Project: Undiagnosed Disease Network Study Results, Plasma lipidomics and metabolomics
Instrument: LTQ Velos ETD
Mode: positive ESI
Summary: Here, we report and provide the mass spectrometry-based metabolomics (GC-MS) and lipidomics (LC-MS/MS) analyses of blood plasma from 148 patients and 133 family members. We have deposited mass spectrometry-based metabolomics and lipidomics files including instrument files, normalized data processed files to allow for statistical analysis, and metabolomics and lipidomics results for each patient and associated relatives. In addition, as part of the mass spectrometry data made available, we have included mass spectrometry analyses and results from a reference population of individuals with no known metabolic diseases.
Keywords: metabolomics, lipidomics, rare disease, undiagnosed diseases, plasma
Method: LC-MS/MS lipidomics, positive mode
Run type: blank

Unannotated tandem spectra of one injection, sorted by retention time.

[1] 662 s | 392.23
Ion m/z | relative abundance
99.0393 | 25
113.0702 | 46
114.1464 | 21
115.0371 | 13
127.1254 | 11
141.1794 | 11
148.9896 | 92
150.0536 | 40
157.1433 | 13
166.9799 | 16
168.0529 | 14
261.1573 | 14
262.1014 | 23
279.1341 | 55
280.1702 | 100
329.1538 | 10
334.2498 | 16
356.3445 | 17
357.2465 | 37
374.2983 | 83
375.1280 | 89
384.2588 | 13

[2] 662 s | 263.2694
Ion m/z | relative abundance
104.9922 | 10
123.0805 | 4
132.1385 | 100
245.1171 | 4
245.1538 | 6

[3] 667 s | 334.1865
Ion m/z | relative abundance
95.0738 | 9
97.1282 | 24
99.0566 | 25
109.0895 | 15
111.1309 | 13
113.0951 | 15
115.1465 | 21
131.1242 | 9
139.1837 | 8
149.1657 | 15
157.1117 | 19
167.0763 | 9
169.0636 | 29
171.0812 | 18
215.0976 | 24
241.1867 | 8
274.3245 | 11
276.2617 | 10
298.1917 | 9
299.2255 | 15
316.2412 | 80
317.1350 | 100

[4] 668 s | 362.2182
Ion m/z | relative abundance
99.0374 | 19
101.0523 | 14
109.1262 | 6
111.1253 | 5
113.0871 | 11
115.0840 | 8
123.1616 | 10
151.0104 | 4
157.1545 | 17
181.1441 | 4
215.1631 | 5
243.2744 | 4
285.2706 | 6
302.0851 | 8
306.1148 | 4
311.1906 | 4
320.2257 | 4
326.3058 | 5
327.2495 | 9
343.2439 | 6
344.3183 | 42
345.1711 | 100

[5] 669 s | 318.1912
Ion m/z | relative abundance
95.0855 | 4
97.0646 | 38
99.0439 | 100
101.0596 | 13
109.0648 | 5
111.0441 | 6
113.0597 | 10
115.0753 | 33
123.0802 | 7
125.0602 | 4
127.0761 | 3
137.0963 | 5
141.0910 | 8
145.0489 | 5
157.0860 | 38
165.0904 | 3
169.0862 | 7
318.1889 | 9

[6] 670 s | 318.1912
Ion m/z | relative abundance
95.0694 | 6
99.0494 | 19
109.1036 | 7
113.0668 | 7
115.0741 | 8
123.0710 | 4
125.1335 | 4
127.1059 | 5
141.0644 | 4
143.1516 | 3
155.0341 | 5
157.0465 | 43
165.0876 | 4
169.1781 | 11
203.0915 | 4
243.0852 | 8
283.1387 | 9
299.2750 | 4
301.1438 | 100

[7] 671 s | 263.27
Ion m/z | relative abundance
104.9923 | 13
132.1385 | 100
203.1069 | 3
245.1173 | 4
245.1544 | 7

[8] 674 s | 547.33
Ion m/z | relative abundance
265.0012 | 6
269.0997 | 5
343.2258 | 5
357.3252 | 5
401.2761 | 5
417.2190 | 17
428.4896 | 5
447.1367 | 5
459.2699 | 12
470.3823 | 7
473.0544 | 7
485.3536 | 9
487.1861 | 25
489.1823 | 14
501.3743 | 8
503.2874 | 8
511.2719 | 11
512.2946 | 14
528.5503 | 23
529.3969 | 100
530.2919 | 66
538.6509 | 15

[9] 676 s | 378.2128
Ion m/z | relative abundance
95.0512 | 13
97.1326 | 31
99.0238 | 61
101.1028 | 32
109.0852 | 14
111.1284 | 18
113.0858 | 32
115.1237 | 20
123.1079 | 21
141.1161 | 17
142.1705 | 15
155.0914 | 19
157.0290 | 42
248.1315 | 30
318.0753 | 31
320.1191 | 13
336.3946 | 12
342.2442 | 17
343.2452 | 35
359.3538 | 19
360.2928 | 100
361.1591 | 94

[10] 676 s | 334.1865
Ion m/z | relative abundance
96.9885 | 23
99.0592 | 17
101.1356 | 19
109.1416 | 19
111.1052 | 10
113.0869 | 22
115.0685 | 15
123.0575 | 17
125.0573 | 8
131.0829 | 11
149.1093 | 8
155.1224 | 7
157.0734 | 13
167.1947 | 12
169.1545 | 22
171.1434 | 21
204.0913 | 8
215.1420 | 14
274.2783 | 11
290.2019 | 8
299.2437 | 14
317.2755 | 100

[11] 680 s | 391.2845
Ion m/z | relative abundance
71.0848 | 17
72.0841 | 5
97.1239 | 4
99.0033 | 7
101.0437 | 5
113.0616 | 41
114.1050 | 18
115.0840 | 4
123.1514 | 4
149.0012 | 100
149.9787 | 49
157.1490 | 7
167.0836 | 20
168.1445 | 6
261.1776 | 8
262.1654 | 16
279.1350 | 50
280.1892 | 88
357.1720 | 11
374.3076 | 15
375.1993 | 28
384.0925 | 5

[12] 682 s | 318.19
Ion m/z | relative abundance
97.1037 | 13
99.1250 | 18
109.1324 | 5
111.0573 | 4
113.0926 | 6
115.0922 | 8
123.0903 | 4
125.1322 | 4
127.0716 | 4
137.0322 | 3
141.1787 | 4
155.1898 | 3
157.0764 | 34
165.1405 | 4
169.1232 | 8
183.1690 | 5
243.1810 | 8
283.0843 | 11
301.1842 | 100

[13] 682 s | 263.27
Ion m/z | relative abundance
104.9923 | 12
132.1385 | 100
203.1071 | 3
217.1591 | 3
245.1170 | 5
245.1540 | 8

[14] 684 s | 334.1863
Ion m/z | relative abundance
97.0692 | 25
101.0378 | 27
109.1259 | 15
111.0845 | 13
113.1306 | 23
115.1525 | 14
123.1399 | 14
141.1320 | 10
149.0767 | 10
155.1704 | 7
157.0599 | 14
167.1821 | 16
169.0145 | 20
171.1695 | 19
186.8375 | 7
204.1602 | 8
215.2137 | 17
274.1655 | 7
288.3605 | 8
299.2133 | 12
316.1119 | 56
317.1957 | 100

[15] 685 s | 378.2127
Ion m/z | relative abundance
95.0715 | 15
97.0391 | 23
99.0576 | 64
101.1396 | 21
111.1442 | 21
113.0247 | 27
115.0739 | 35
123.0727 | 15
137.0988 | 13
141.1537 | 26
157.0813 | 42
195.1773 | 11
248.1473 | 39
290.1062 | 11
318.2011 | 21
320.2654 | 10
334.1813 | 17
342.2418 | 11
343.2950 | 23
359.4206 | 18
360.2812 | 96
361.2019 | 100

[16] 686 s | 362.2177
Ion m/z | relative abundance
95.1180 | 4
97.0483 | 16
99.0061 | 18
101.0063 | 15
111.1448 | 8
113.0879 | 13
115.0615 | 6
123.1338 | 8
132.1658 | 7
157.1619 | 14
169.1564 | 5
181.1560 | 6
230.1588 | 4
243.2221 | 7
260.1827 | 4
285.2413 | 4
295.2676 | 4
302.1772 | 11
327.1495 | 11
343.3832 | 7
344.2706 | 44
345.2080 | 100

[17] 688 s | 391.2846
Ion m/z | relative abundance
71.0660 | 21
99.0955 | 3
113.1344 | 37
114.1518 | 13
115.0665 | 4
149.0220 | 100
150.0034 | 52
157.1065 | 4
167.0113 | 19
168.0639 | 10
261.0061 | 11
262.1143 | 19
279.1039 | 53
280.1508 | 82
332.2160 | 3
357.2396 | 7
374.3266 | 11
375.2429 | 14

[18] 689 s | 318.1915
Ion m/z | relative abundance
95.0853 | 6
97.0646 | 38
99.0439 | 100
101.0596 | 14
109.0649 | 5
109.1013 | 3
111.0439 | 4
111.0800 | 5
113.0597 | 9
115.0753 | 35
123.0805 | 7
125.0595 | 4
127.0746 | 3
137.0966 | 4
141.0914 | 5
143.0704 | 3
145.0497 | 5
157.0859 | 36
169.0858 | 6
183.1751 | 3
318.1898 | 9

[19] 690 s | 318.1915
Ion m/z | relative abundance
97.0718 | 11
99.0485 | 17
101.0616 | 5
109.0770 | 5
111.1327 | 4
113.0645 | 7
115.0396 | 7
123.1248 | 4
125.0637 | 3
127.1471 | 4
141.1343 | 4
143.1217 | 4
155.1162 | 4
157.0615 | 35
165.1655 | 4
169.0719 | 8
183.1599 | 4
203.0753 | 4
243.0363 | 9
283.1315 | 10
300.3248 | 13
301.1494 | 100

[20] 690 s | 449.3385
Ion m/z | relative abundance
95.0853 | 43
97.0649 | 100
99.0440 | 58
109.1017 | 78
113.0598 | 69
115.0756 | 66
121.1012 | 52
123.0424 | 47
123.0805 | 77
123.1173 | 50
125.0600 | 39
169.0872 | 43
181.0849 | 38
193.0840 | 48
193.1208 | 38
221.0560 | 77
335.1882 | 41
361.3070 | 39
389.1963 | 57
431.2090 | 37
431.3040 | 38
431.3906 | 42

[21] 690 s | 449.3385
Ion m/z | relative abundance
123.1471 | 4
191.0457 | 5
205.1327 | 3
239.2405 | 4
249.1560 | 3
291.2649 | 4
295.2263 | 4
319.1859 | 5
335.1972 | 7
349.2498 | 5
361.3461 | 8
375.3093 | 4
387.3617 | 5
389.2769 | 17
391.2823 | 9
403.3966 | 8
405.3262 | 6
413.3011 | 6
414.3011 | 6
431.3181 | 72
432.2214 | 17
449.3335 | 100

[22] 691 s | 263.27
Ion m/z | relative abundance
104.9923 | 11
132.1385 | 100
203.1071 | 3
245.1171 | 4
245.1539 | 8
245.2259 | 3

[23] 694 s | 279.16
Ion m/z | relative abundance
109.0957 | 5
123.0833 | 8
137.1016 | 4
149.0282 | 24
151.1155 | 5
167.0003 | 91
177.0927 | 5
179.1560 | 3
181.2178 | 3
191.1031 | 7
201.1356 | 4
205.0883 | 8
217.2200 | 3
219.0893 | 13
221.2012 | 10
223.1490 | 3
233.1268 | 12
235.1039 | 5
237.2360 | 5
243.1093 | 23
251.1451 | 5
261.1341 | 100

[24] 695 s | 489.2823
Ion m/z | relative abundance
109.1012 | 4
123.0417 | 4
123.1177 | 4
133.0859 | 8
160.9913 | 4
187.1005 | 3
204.9813 | 51
222.9919 | 40
241.0023 | 3
246.9908 | 4
255.1192 | 4
265.0025 | 5
291.1267 | 15
309.1366 | 4
317.1065 | 84
335.1170 | 100
353.1271 | 9

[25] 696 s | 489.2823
Ion m/z | relative abundance
205.0716 | 3
264.9457 | 4
283.1631 | 4
317.0601 | 63
335.1814 | 14
341.2476 | 4
359.3182 | 6
375.1751 | 3
377.1434 | 100
389.2713 | 6
401.2893 | 7
429.2711 | 13
431.3065 | 6
443.3661 | 5
445.2334 | 7
453.3297 | 8
454.2773 | 6
461.4196 | 4
471.3256 | 66
472.2495 | 32
480.8930 | 60
481.5090 | 5

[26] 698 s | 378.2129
Ion m/z | relative abundance
85.0939 | 9
97.0638 | 25
99.0124 | 46
101.0276 | 22
111.1288 | 24
113.0860 | 32
115.0478 | 35
123.1464 | 17
141.0778 | 22
142.0543 | 11
155.0887 | 10
157.0921 | 45
231.1683 | 13
248.2262 | 33
290.3287 | 11
318.1826 | 29
319.1580 | 11
320.2414 | 10
342.9142 | 29
359.4241 | 19
360.2928 | 100
361.1766 | 87

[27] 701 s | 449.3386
Ion m/z | relative abundance
235.2955 | 5
239.1521 | 9
277.2599 | 4
279.2155 | 5
291.2645 | 5
305.1887 | 7
319.1925 | 6
335.1589 | 14
347.3823 | 4
349.3082 | 6
361.3146 | 15
385.3704 | 5
387.1772 | 6
389.2547 | 28
391.3079 | 13
403.2920 | 10
405.3894 | 8
413.4632 | 15
414.3335 | 5
430.3408 | 5
431.3617 | 100
432.3548 | 23

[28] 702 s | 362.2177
Ion m/z | relative abundance
97.0451 | 13
99.0628 | 22
101.1311 | 10
111.1475 | 11
113.0682 | 13
115.1079 | 8
123.1570 | 7
132.1384 | 7
151.1985 | 4
157.0822 | 20
181.1978 | 7
232.2002 | 5
243.2926 | 6
285.0352 | 5
299.2691 | 6
302.2677 | 9
311.2111 | 4
316.2450 | 8
327.2132 | 16
343.3589 | 7
344.3864 | 41
345.2035 | 100

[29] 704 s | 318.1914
Ion m/z | relative abundance
95.0582 | 5
97.0777 | 12
99.0421 | 18
101.1244 | 7
109.1508 | 6
111.1163 | 3
113.1278 | 6
115.1106 | 5
125.0618 | 4
127.0668 | 5
141.0868 | 6
143.1788 | 3
155.1285 | 3
157.0833 | 34
165.0555 | 5
169.1009 | 9
183.2055 | 4
243.1342 | 8
283.1941 | 12
301.1886 | 100

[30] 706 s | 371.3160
Ion m/z | relative abundance
111.0133 | 6
129.0060 | 29
147.0402 | 27
241.0919 | 30
259.1417 | 100
268.2726 | 3
283.1392 | 3
310.9492 | 3
353.1745 | 9
354.1826 | 3

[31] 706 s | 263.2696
Ion m/z | relative abundance
104.9923 | 10
123.0807 | 3
132.1385 | 100
217.1592 | 3
245.1540 | 6

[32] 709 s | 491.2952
Ion m/z | relative abundance
317.1006 | 6
318.1778 | 6
319.2101 | 5
349.2888 | 6
361.2883 | 5
377.1493 | 8
387.2551 | 7
389.3055 | 6
391.3449 | 7
403.2286 | 22
417.3772 | 8
431.2124 | 27
433.3585 | 12
445.3790 | 11
447.3344 | 8
455.3451 | 9
456.3683 | 11
463.4371 | 6
472.5254 | 22
473.3790 | 100
474.2695 | 45
482.6616 | 11

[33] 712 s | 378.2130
Ion m/z | relative abundance
95.1257 | 16
99.0666 | 50
101.1098 | 25
111.1079 | 27
113.0982 | 27
115.0318 | 35
123.1495 | 20
125.1253 | 14
137.0760 | 9
141.0882 | 22
155.0963 | 10
157.1105 | 39
177.1699 | 9
248.2191 | 24
318.2723 | 18
332.2238 | 15
334.2806 | 12
342.3387 | 9
343.2807 | 18
359.4240 | 26
360.2946 | 100
361.2033 | 84

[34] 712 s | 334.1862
Ion m/z | relative abundance
97.1277 | 25
99.0837 | 30
101.1118 | 32
109.1074 | 10
111.0780 | 10
115.1295 | 13
123.0832 | 13
139.0790 | 7
149.0136 | 21
157.0977 | 16
167.0520 | 10
169.0572 | 19
171.1332 | 15
203.1176 | 8
215.1981 | 14
274.1380 | 14
292.1313 | 8
298.2235 | 7
299.0883 | 22
306.1727 | 8
316.2889 | 68
317.1865 | 100

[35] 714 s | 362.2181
Ion m/z | relative abundance
97.0681 | 9
99.0873 | 18
101.1365 | 9
111.0987 | 10
112.9885 | 11
115.0506 | 6
123.1086 | 6
132.1415 | 4
133.1413 | 5
157.1039 | 13
181.0780 | 5
215.2369 | 4
232.2502 | 4
243.2214 | 6
260.0977 | 4
285.0493 | 4
302.1645 | 7
305.0734 | 4
326.1832 | 4
327.1511 | 8
344.2190 | 27
345.1458 | 100

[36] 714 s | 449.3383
Ion m/z | relative abundance
95.0856 | 63
97.0650 | 81
99.0441 | 100
101.0602 | 53
109.0638 | 54
109.1014 | 69
115.0749 | 47
123.0806 | 97
133.0865 | 49
169.0855 | 74
177.0865 | 49
181.0839 | 49
221.0552 | 75
269.8070 | 45
277.1477 | 64
335.1233 | 74
355.9136 | 46
361.2721 | 52
389.2174 | 75
403.3613 | 52
431.3216 | 57
435.4001 | 46

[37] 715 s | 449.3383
Ion m/z | relative abundance
239.2640 | 9
263.1791 | 5
291.2121 | 4
295.1968 | 4
305.2740 | 5
319.2355 | 10
321.1988 | 5
335.1745 | 14
345.1339 | 5
349.1928 | 9
361.1463 | 20
375.3153 | 5
387.4171 | 5
389.2005 | 30
391.3239 | 12
403.2513 | 13
405.3904 | 9
413.2246 | 13
414.2325 | 5
430.7135 | 7
431.3383 | 100
432.2698 | 26

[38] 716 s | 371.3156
Ion m/z | relative abundance
111.0746 | 6
129.0341 | 27
147.0718 | 26
241.1780 | 27
259.1823 | 100
283.0969 | 4
311.1999 | 3
353.2154 | 12

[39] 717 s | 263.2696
Ion m/z | relative abundance
104.9924 | 10
132.1386 | 100
245.1174 | 3
245.1541 | 6

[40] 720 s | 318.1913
Ion m/z | relative abundance
95.1026 | 4
99.0420 | 18
101.0550 | 8
109.0442 | 5
113.0214 | 5
115.0741 | 7
123.0375 | 4
125.1429 | 6
127.1291 | 4
141.1450 | 4
143.0850 | 3
155.1719 | 4
157.0475 | 35
165.0478 | 5
169.0439 | 10
183.0761 | 4
187.1077 | 3
243.0746 | 8
283.1033 | 10
300.3237 | 14
301.1371 | 100

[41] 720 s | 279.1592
Ion m/z | relative abundance
123.1345 | 6
137.0929 | 5
149.0669 | 18
167.0315 | 67
183.1719 | 4
191.1561 | 9
201.1912 | 3
203.1562 | 5
205.0558 | 9
209.2351 | 3
219.2257 | 11
221.2585 | 13
223.1833 | 3
233.2665 | 11
237.1392 | 5
243.2329 | 18
251.1751 | 4
261.1819 | 100

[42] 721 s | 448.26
Ion m/z | relative abundance
97.0968 | 11
99.0582 | 14
109.0807 | 13
111.1012 | 10
113.0644 | 11
115.0706 | 16
123.0805 | 10
125.1316 | 7
141.1212 | 12
157.1384 | 12
169.0491 | 24
187.1491 | 10
204.1741 | 7
290.2487 | 9
318.1962 | 26
371.2517 | 11
381.2001 | 7
389.1648 | 7
413.1376 | 40
429.3790 | 16
430.3645 | 40
431.2086 | 100

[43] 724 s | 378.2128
Ion m/z | relative abundance
97.0841 | 28
99.0124 | 50
101.1166 | 22
109.1503 | 10
111.1194 | 20
113.1452 | 34
115.1109 | 34
123.0499 | 24
137.0804 | 13
141.1161 | 26
142.0943 | 10
157.1386 | 53
195.0768 | 18
248.1205 | 42
290.3092 | 11
293.1895 | 10
318.1365 | 15
320.2437 | 11
343.2623 | 29
359.3492 | 17
360.2293 | 100
361.2730 | 90

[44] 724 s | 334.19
Ion m/z | relative abundance
96.0041 | 14
97.0646 | 100
99.0444 | 71
101.0596 | 57
109.0652 | 19
113.0598 | 73
115.0752 | 60
123.0800 | 25
131.0705 | 39
149.9519 | 18
157.0857 | 36
160.9245 | 17
169.0860 | 48
171.2206 | 17
215.1280 | 83
255.2525 | 17
269.0058 | 20
280.9219 | 17
316.2928 | 19
316.7864 | 20

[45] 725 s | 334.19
Ion m/z | relative abundance
97.1281 | 20
99.1251 | 9
109.1171 | 10
113.0829 | 12
115.0922 | 21
123.0811 | 13
141.0416 | 8
149.0551 | 14
151.1568 | 8
155.0699 | 9
157.1605 | 20
167.1180 | 8
169.0832 | 21
171.1649 | 14
215.2045 | 16
257.2126 | 8
271.1680 | 8
274.2068 | 12
276.1739 | 7
299.2406 | 16
316.3074 | 49
317.1598 | 100

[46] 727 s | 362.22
Ion m/z | relative abundance
95.1111 | 6
97.0989 | 12
99.0417 | 19
101.0901 | 11
111.1167 | 9
113.1455 | 9
123.1290 | 8
132.1369 | 9
141.1663 | 5
157.1555 | 10
178.8671 | 4
215.2545 | 4
243.2724 | 5
295.1904 | 6
302.1694 | 12
303.1628 | 5
327.2251 | 12
334.2730 | 4
343.3557 | 8
344.3177 | 35
345.1786 | 100
347.0930 | 4

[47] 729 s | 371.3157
Ion m/z | relative abundance
111.0252 | 6
128.9667 | 31
147.0326 | 28
241.0895 | 30
259.1412 | 100
268.3198 | 4
283.1277 | 4
353.1624 | 11

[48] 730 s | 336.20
Ion m/z | relative abundance
111.1374 | 5
123.0769 | 8
131.0032 | 6
139.1399 | 6
157.0859 | 9
204.2440 | 7
208.1215 | 6
218.1327 | 5
222.1327 | 13
238.1532 | 6
240.3053 | 7
248.2697 | 16
274.2811 | 6
276.2801 | 15
277.2332 | 7
278.2342 | 10
290.1474 | 11
294.2326 | 8
300.3347 | 9
301.3139 | 18
318.1752 | 100
319.2641 | 69

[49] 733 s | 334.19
Ion m/z | relative abundance
95.1208 | 8
99.1085 | 16
109.1387 | 11
111.0951 | 10
115.1142 | 31
131.1691 | 9
139.1209 | 8
149.1383 | 14
157.0274 | 19
167.1648 | 12
169.1355 | 27
171.0926 | 23
204.2619 | 9
215.1191 | 24
257.1497 | 7
271.1496 | 7
274.1490 | 17
276.2261 | 7
298.3310 | 9
299.2160 | 10
316.2559 | 65
317.2607 | 100

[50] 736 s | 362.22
Ion m/z | relative abundance
95.0324 | 7
97.1259 | 13
99.0165 | 17
101.0113 | 8
111.0296 | 7
113.1034 | 16
115.0951 | 10
123.0873 | 10
132.1673 | 6
157.1316 | 14
181.1796 | 5
215.2023 | 6
231.2618 | 4
232.1584 | 5
243.0052 | 9
295.0974 | 5
299.2126 | 4
302.2132 | 8
327.1837 | 8
343.3225 | 7
344.3484 | 39
345.1373 | 100

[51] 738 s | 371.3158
Ion m/z | relative abundance
111.0352 | 6
129.0475 | 30
133.0704 | 3
147.0316 | 26
241.1331 | 27
259.1659 | 100
271.0466 | 3
283.1629 | 6
311.2270 | 4
335.2556 | 3
353.1876 | 16
354.1974 | 3

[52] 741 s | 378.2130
Ion m/z | relative abundance
97.0811 | 42
98.9949 | 61
111.0537 | 32
115.1534 | 44
123.0683 | 27
131.0661 | 11
137.1032 | 15
141.1209 | 23
142.0924 | 10
155.1272 | 9
157.0546 | 57
171.1281 | 11
195.1781 | 21
248.1797 | 33
318.2031 | 26
319.3257 | 10
327.1547 | 10
332.2896 | 11
336.2861 | 10
343.2399 | 31
360.2847 | 100
361.2024 | 86

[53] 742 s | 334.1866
Ion m/z | relative abundance
95.1032 | 6
97.1021 | 21
99.0682 | 11
101.0428 | 32
109.0754 | 12
111.1240 | 7
113.0533 | 14
115.0886 | 21
141.1568 | 8
149.0435 | 18
157.0793 | 13
167.1868 | 15
169.0719 | 24
171.2239 | 28
204.1573 | 13
215.1019 | 21
257.2560 | 8
274.2423 | 9
288.2864 | 8
299.0487 | 26
316.2163 | 60
317.1438 | 100

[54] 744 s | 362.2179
Ion m/z | relative abundance
97.1093 | 12
98.9846 | 16
101.0757 | 7
109.0937 | 4
111.0860 | 8
113.0224 | 12
115.0504 | 8
123.1066 | 9
125.0883 | 3
132.1139 | 4
139.1149 | 4
141.1233 | 4
157.1069 | 9
231.1886 | 3
271.2552 | 5
302.2302 | 10
303.1571 | 4
305.3060 | 4
327.1424 | 13
343.1689 | 7
344.2578 | 27
345.1248 | 100

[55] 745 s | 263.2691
Ion m/z | relative abundance
104.9923 | 9
132.1385 | 100
203.1072 | 3
217.1593 | 3
245.1170 | 3
245.1540 | 5

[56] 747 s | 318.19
Ion m/z | relative abundance
95.1223 | 3
97.0846 | 13
99.0370 | 18
101.0680 | 5
109.0955 | 5
111.1018 | 4
113.0683 | 7
125.0472 | 4
127.0700 | 4
143.0789 | 3
155.0149 | 3
157.0708 | 32
165.1026 | 3
169.0988 | 11
183.1319 | 4
241.2127 | 3
243.1192 | 11
283.0707 | 11
300.3232 | 14
301.1572 | 100

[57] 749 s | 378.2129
Ion m/z | relative abundance
95.1036 | 11
97.1038 | 41
99.0324 | 59
109.1417 | 18
113.0426 | 36
115.1018 | 29
123.0866 | 23
137.0703 | 13
139.1400 | 9
141.1480 | 22
157.0524 | 30
171.2021 | 8
191.1497 | 10
195.1391 | 13
231.1269 | 8
248.0779 | 38
301.1662 | 8
318.0617 | 29
320.2310 | 15
343.2433 | 32
360.3159 | 100
361.2430 | 99

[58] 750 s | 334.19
Ion m/z | relative abundance
97.0464 | 15
99.0723 | 18
101.1376 | 34
113.0137 | 27
115.1051 | 15
123.1547 | 12
139.0605 | 9
141.0841 | 9
149.0839 | 15
155.1966 | 8
157.0592 | 31
167.1364 | 9
169.0987 | 23
171.1757 | 25
203.2044 | 8
215.1340 | 17
257.2790 | 13
274.1765 | 22
299.2143 | 9
306.2482 | 9
316.1412 | 53
317.2099 | 100

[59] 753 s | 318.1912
Ion m/z | relative abundance
95.0810 | 4
97.0550 | 12
99.0463 | 20
101.0423 | 5
109.0928 | 6
111.1000 | 3
113.0894 | 6
115.1108 | 7
123.1050 | 4
125.1063 | 4
127.1065 | 3
141.0483 | 5
157.1108 | 39
165.1751 | 4
169.0930 | 9
183.1564 | 6
203.1117 | 4
243.1233 | 6
283.1744 | 10
299.1714 | 3
300.3118 | 15
301.1212 | 100

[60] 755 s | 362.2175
Ion m/z | relative abundance
95.1260 | 6
97.1244 | 12
99.0213 | 17
101.0879 | 11
111.1359 | 7
113.0602 | 12
115.0243 | 6
123.1347 | 8
132.1253 | 6
141.0995 | 4
157.0229 | 11
181.2085 | 5
215.0967 | 4
232.0826 | 4
243.1885 | 4
260.2598 | 5
285.1381 | 4
302.1232 | 6
327.2829 | 12
343.3232 | 5
344.2279 | 28
345.1395 | 100
